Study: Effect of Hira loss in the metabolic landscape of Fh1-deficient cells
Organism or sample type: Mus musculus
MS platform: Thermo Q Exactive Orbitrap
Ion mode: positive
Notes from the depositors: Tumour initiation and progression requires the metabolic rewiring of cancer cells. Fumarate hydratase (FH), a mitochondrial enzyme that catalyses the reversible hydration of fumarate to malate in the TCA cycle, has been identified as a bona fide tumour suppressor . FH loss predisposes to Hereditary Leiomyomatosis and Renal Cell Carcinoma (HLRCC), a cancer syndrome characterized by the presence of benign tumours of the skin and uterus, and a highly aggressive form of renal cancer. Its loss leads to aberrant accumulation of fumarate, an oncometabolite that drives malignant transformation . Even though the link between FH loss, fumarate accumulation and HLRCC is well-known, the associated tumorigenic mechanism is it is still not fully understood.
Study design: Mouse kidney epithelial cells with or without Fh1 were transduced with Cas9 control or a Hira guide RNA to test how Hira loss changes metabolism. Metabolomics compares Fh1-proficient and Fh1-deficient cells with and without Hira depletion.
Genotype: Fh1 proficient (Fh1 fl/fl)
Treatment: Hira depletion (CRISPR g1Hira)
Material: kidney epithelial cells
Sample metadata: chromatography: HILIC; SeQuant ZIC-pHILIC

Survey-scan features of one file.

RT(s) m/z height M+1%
93 468.308 1.2e6 -
93 117.091 8.7e5 -
93 316.177 6.9e5 -
93 197.117 3.9e5 -
93 211.133 3.7e5 -
93 172.133 3.3e5 -
93 244.154 2.9e5 -
93 181.122 2.9e5 -
94 239.139 2.6e6 -
94 210.170 2.0e6 -
94 146.117 1.2e6 -
94 348.310 1.2e6 -
94 384.221 1.1e6 -
94 183.101 9.9e5 -
94 313.175 9.2e5 -
94 288.144 8.3e5 -
94 155.107 6.3e5 -
94 262.143 6.3e5 -
94 218.138 5.9e5 -
94 258.133 5.2e5 -
94 158.117 4.7e5 -
94 167.107 4.1e5 -
94 224.128 3.6e5 -
94 260.149 3.1e5 -
94 290.160 2.9e5 -
95 145.032 2.6e6 -
95 422.183 2.2e6 -
95 192.069 1.9e6 -
95 228.123 1.9e6 -
95 233.149 1.9e6 -
95 505.221 1.9e6 -
95 203.048 1.5e6 -
95 438.178 1.5e6 -
95 380.173 1.4e6 -
95 188.128 1.2e6 -
95 396.168 1.1e6 -
95 260.185 9.3e5 -
95 225.134 9.1e5 -
95 336.147 8.9e5 -
95 116.053 8.0e5 -
95 244.118 7.9e5 -
95 246.133 6.3e5 -
95 180.102 5.9e5 -
95 231.124 5.8e5 -
95 276.144 5.7e5 -
95 232.117 5.6e5 -
95 116.070 5.0e5 -
95 318.154 4.9e5 -
95 198.113 4.8e5 -
95 245.149 4.7e5 -
95 226.107 4.5e5 -
95 132.102 4.3e5 -
95 218.102 4.3e5 -
95 221.095 4.1e5 -
95 188.092 3.9e5 -
95 421.199 3.7e5 -
95 120.081 3.2e5 -
95 156.102 3.2e5 -
95 210.113 3.0e5 -
95 196.097 3.0e5 -
95 216.123 2.9e5 -
95 383.330 2.7e5 -
95 367.196 2.7e5 -
95 200.128 2.6e5 -
95 225.123 2.5e5 -
97 260.160 1.5e6 -
97 184.090 1.1e6 -
97 160.097 1.0e6 -
97 385.196 9.7e5 -
97 144.065 9.4e5 -
97 120.065 9.3e5 -
97 578.273 9.0e5 -
97 231.133 8.8e5 -
97 198.123 8.0e5 -
97 280.121 5.7e5 -
97 180.065 5.5e5 -
97 410.184 5.4e5 -
97 281.149 5.1e5 -
97 167.086 5.1e5 -
97 172.097 5.1e5 -
97 290.269 5.0e5 -
97 326.160 4.8e5 -
97 170.081 4.3e5 -
97 524.216 4.1e5 -
97 154.086 4.0e5 -
97 262.128 3.9e5 -
97 532.719 3.8e5 -
97 312.144 3.4e5 -
97 172.110 3.3e5 -
97 156.138 3.2e5 -
97 523.231 3.0e5 -
97 261.159 2.9e5 -
97 144.085 2.5e5 -
98 190.107 2.5e6 11
98 246.170 1.6e6 -
98 205.064 9.6e5 -
98 219.133 8.7e5 -
98 158.081 7.2e5 -
98 109.058 4.2e5 -
98 166.086 3.8e5 -
98 405.199 3.3e5 -
98 752.519 2.3e5 -
99 212.109 1.1e6 -
99 554.733 3.7e5 -
99 126.091 3.2e5 -
100 194.117 1.9e6 -
100 187.107 1.5e6 -
100 311.179 1.4e6 31
100 142.086 5.2e5 -
100 205.037 4.9e5 -
100 298.274 4.7e5 -
100 212.118 4.2e5 -
100 383.204 3.7e5 -
100 365.320 3.4e5 -
100 249.123 3.1e5 -
100 396.325 2.9e5 -
100 160.043 2.8e5 -
101 151.096 1.9e6 -
101 369.351 1.7e6 32
101 271.074 1.2e6 -
101 168.123 8.8e5 -
101 213.123 8.2e5 -
101 157.097 7.7e5 -
101 184.097 6.6e5 -
101 129.066 5.9e5 -
101 324.091 5.3e5 -
101 291.101 5.1e5 -
101 447.691 4.4e5 -
101 168.069 4.3e5 -
101 100.076 4.2e5 -
101 216.066 3.8e5 -
101 158.096 3.7e5 -
101 367.335 3.4e5 -
101 390.223 3.3e5 -
101 221.115 2.9e5 -
101 360.232 2.6e5 -
101 272.258 2.5e5 -
102 202.107 1.4e6 -
102 215.139 1.2e6 -
102 176.037 1.1e6 -
102 346.031 5.4e5 -
102 125.090 5.0e5 -
102 125.107 4.4e5 -
102 246.145 4.1e5 -
102 265.175 4.1e5 -
102 90.055 3.4e5 -
102 401.194 3.4e5 -
102 246.113 3.4e5 -
102 797.622 3.2e5 -
102 539.226 3.1e5 -
102 221.169 2.9e5 -
104 300.289 2.1e6 22
104 453.187 1.7e6 21
104 272.106 7.9e5 27
104 128.070 4.8e5 -
104 169.097 3.5e5 -
104 122.096 2.6e5 -
104 268.096 2.4e5 -
105 298.096 2.7e6 12
105 382.200 1.9e6 -
105 188.175 1.6e6 -
105 86.060 1.4e6 -
105 409.174 8.5e5 -
105 157.170 7.8e5 -
105 174.992 2.5e5 -
105 252.048 2.3e5 -
105 106.086 2.2e5 -
106 213.094 2.2e6 -
106 250.051 1.9e6 -
106 134.081 1.2e6 -
106 246.242 1.2e6 17
106 236.073 6.9e5 -
106 509.184 5.0e5 -
106 282.279 4.4e5 -
106 332.005 4.0e5 -
106 168.113 3.1e5 -
106 175.108 2.9e5 -
106 294.154 2.9e5 -
106 162.043 2.2e5 -
107 203.102 1.7e6 -
107 146.081 1.3e6 -
107 102.128 1.0e6 -
107 89.071 2.7e5 -
107 102.055 2.5e5 -
107 814.628 2.3e5 -
107 258.156 2.2e5 -
108 88.076 1.6e6 -
108 323.174 7.6e5 -
108 156.081 4.3e5 -
108 126.103 3.6e5 -
108 138.055 2.9e5 -
108 312.158 2.3e5 -
109 79.021 2.0e6 -
109 187.127 5.9e5 -
109 167.093 5.3e5 -
109 275.103 4.5e5 -
109 88.112 3.8e5 -
109 178.122 3.7e5 -
109 212.072 3.1e5 -
110 257.153 2.4e6 -
